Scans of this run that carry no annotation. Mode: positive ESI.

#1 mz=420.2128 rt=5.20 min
strong (>30%): 166.080 295.134
medium (5-30%): 130.060 180.095 296.137
weak (<5%): 164.065 167.083 235.115 280.110 297.138

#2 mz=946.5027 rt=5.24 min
strong (>30%): 357.276
medium (5-30%): 89.059 102.066 124.079 133.084 177.110 358.280
weak (<5%): 87.043 144.075 146.092 166.087 168.105 221.135 359.282

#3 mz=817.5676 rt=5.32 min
strong (>30%): 355.257 373.267
medium (5-30%): 337.246 356.260 374.271
weak (<5%): 89.058 133.083 166.086 177.109 245.149 357.263 371.251

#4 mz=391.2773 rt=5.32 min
strong (>30%): 159.114 213.161 355.257
medium (5-30%): 105.067 109.098 119.083 133.098 145.098 147.115 161.130 199.144 215.175 227.174 356.258

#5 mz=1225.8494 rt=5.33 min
strong (>30%): 355.257 373.268
medium (5-30%): 89.058 133.084 356.257 374.272 391.279 817.578 818.569
weak (<5%): 166.086 357.264 375.275 799.551 819.572

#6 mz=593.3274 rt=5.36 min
strong (>30%): 180.100 303.167
medium (5-30%): 124.074 181.103 304.171 343.162 344.169 468.244
weak (<5%): 345.172 469.247

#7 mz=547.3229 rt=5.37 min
strong (>30%): 180.100
medium (5-30%): 89.059 102.067 124.077 133.084 134.095 166.085 177.112 181.103 257.162 297.156 298.162 303.168 422.240

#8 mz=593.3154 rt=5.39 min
strong (>30%): 180.096 303.161
medium (5-30%): 124.072 181.100 304.165 343.155 344.162 468.235
weak (<5%): 89.056 133.082 469.239

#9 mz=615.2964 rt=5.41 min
strong (>30%): 202.078 313.143 325.142 615.296
medium (5-30%): 89.057 102.064 124.077 133.082 166.083 177.106 180.096 314.147 326.147 490.218

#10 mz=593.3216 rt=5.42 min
strong (>30%): 180.098 303.164
medium (5-30%): 124.073 181.102 304.168 343.159 344.166 468.241
weak (<5%): 345.169 469.244

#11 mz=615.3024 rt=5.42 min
strong (>30%): 202.080 313.146 325.146 615.301
medium (5-30%): 89.058 124.077 133.083 166.084 180.098 303.164 314.150 326.149 490.221
weak (<5%): 102.065

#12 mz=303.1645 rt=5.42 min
strong (>30%): 180.098
medium (5-30%): 120.077 121.085 124.073 138.087 181.101
weak (<5%): 95.082 96.080 97.062 110.097 123.077 134.092 135.102 136.109

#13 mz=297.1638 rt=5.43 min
strong (>30%): 131.070 154.072 166.083 180.098
medium (5-30%): 110.058 120.078 124.071 125.081 126.088 132.077 136.072 164.068 179.090 271.138

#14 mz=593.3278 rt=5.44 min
strong (>30%): 180.100 303.168
medium (5-30%): 124.074 181.103 304.171 343.163 344.169 468.245
weak (<5%): 469.248

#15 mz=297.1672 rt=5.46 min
strong (>30%): 125.082 131.071 154.074 166.085 180.101
medium (5-30%): 110.059 120.084 123.079 124.073 126.090 132.079 136.073 164.070 167.087

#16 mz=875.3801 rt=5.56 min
strong (>30%): 460.136
medium (5-30%): 133.084 177.111 303.167 461.140 462.144 750.301
weak (<5%): 89.058 124.079 166.089 180.101 181.081 295.060 448.138

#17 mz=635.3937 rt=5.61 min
strong (>30%): 635.395
medium (5-30%): 133.085 563.373 564.378
weak (<5%): 80.054 89.058 102.068 123.039 123.081 124.080 137.057 166.088 177.111 180.101

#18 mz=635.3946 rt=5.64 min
strong (>30%): 635.396
medium (5-30%): 133.086 563.376 564.378
weak (<5%): 89.059 97.064 102.066 124.081 137.059 146.093 166.087 177.112 180.101 565.386

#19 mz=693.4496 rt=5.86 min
strong (>30%): 693.450
medium (5-30%): 621.427
weak (<5%): 89.061 102.069 133.088 137.059 144.079 166.092 177.115 181.086 197.081 223.097 622.430 623.433

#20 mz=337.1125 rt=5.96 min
strong (>30%): 337.112
medium (5-30%): 105.036 149.063
weak (<5%): 106.039 123.083 150.065 160.994 161.997 179.005 180.013 182.997 197.016 198.021 215.028

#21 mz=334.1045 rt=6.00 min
strong (>30%): 105.036 149.063
medium (5-30%): 150.067 215.028
weak (<5%): 106.039 160.994 179.006 197.016

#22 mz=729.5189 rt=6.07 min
strong (>30%): 131.073
medium (5-30%): 103.078 117.094 123.044 133.089 137.062 189.119 195.103 197.084 209.085 223.100 337.113 413.185 415.204

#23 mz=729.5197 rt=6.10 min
strong (>30%): 131.073
medium (5-30%): 89.062 103.078 123.046 123.085 137.060 181.090 197.085 209.084 237.117 251.133 283.124 413.189 415.207

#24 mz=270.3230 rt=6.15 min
strong (>30%): 186.227 270.323
medium (5-30%): 97.067 102.130 109.071 121.106 123.084 184.211
weak (<5%): 81.070 91.056 109.103 111.048 133.103 153.094

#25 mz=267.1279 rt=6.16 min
strong (>30%): 109.067 121.106 123.084 145.104 186.227
medium (5-30%): 95.089 109.103 133.108 137.061 139.077 157.021 161.138 191.072 267.131

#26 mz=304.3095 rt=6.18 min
strong (>30%): 91.056 136.116 212.244 304.309
medium (5-30%): 72.082 92.061 123.083 134.100 137.120 151.078 157.024 173.139 180.109 249.118

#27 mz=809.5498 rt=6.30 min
strong (>30%): 809.550
medium (5-30%): 737.530
weak (<5%): 115.080 123.046 123.084 131.076 133.088 137.059 165.093 197.086 211.100 283.129 341.164 738.529

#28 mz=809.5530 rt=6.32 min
strong (>30%): 809.553
medium (5-30%): 737.524
weak (<5%): 123.045 123.085 131.074 137.062 181.089 197.086 209.084 237.119 255.126 385.202 738.535 739.532

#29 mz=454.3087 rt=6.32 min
strong (>30%): 95.089 107.089 121.105 133.105 135.121 147.122 149.137 161.138 163.154 173.139 175.154 189.171 203.187 245.199

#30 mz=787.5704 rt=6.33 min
strong (>30%): 131.074
medium (5-30%): 103.078 117.095 123.047 123.084 132.078 137.061 181.089 189.119 197.087 209.084 221.124 237.119 295.164

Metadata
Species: Homo sapiens
Mass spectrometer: maXis
Preparation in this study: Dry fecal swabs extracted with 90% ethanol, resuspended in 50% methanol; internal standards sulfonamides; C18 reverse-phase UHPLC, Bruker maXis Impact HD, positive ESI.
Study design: Untargeted LC-MS/MS of human fecal swab extracts to test swab collection and wash extraction for a feeding study. Samples are fecal swabs, run with extraction blanks and standard mixes.
Method: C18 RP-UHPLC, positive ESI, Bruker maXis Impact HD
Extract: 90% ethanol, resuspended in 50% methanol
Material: feces (swab extract)
Dataset: feeding study
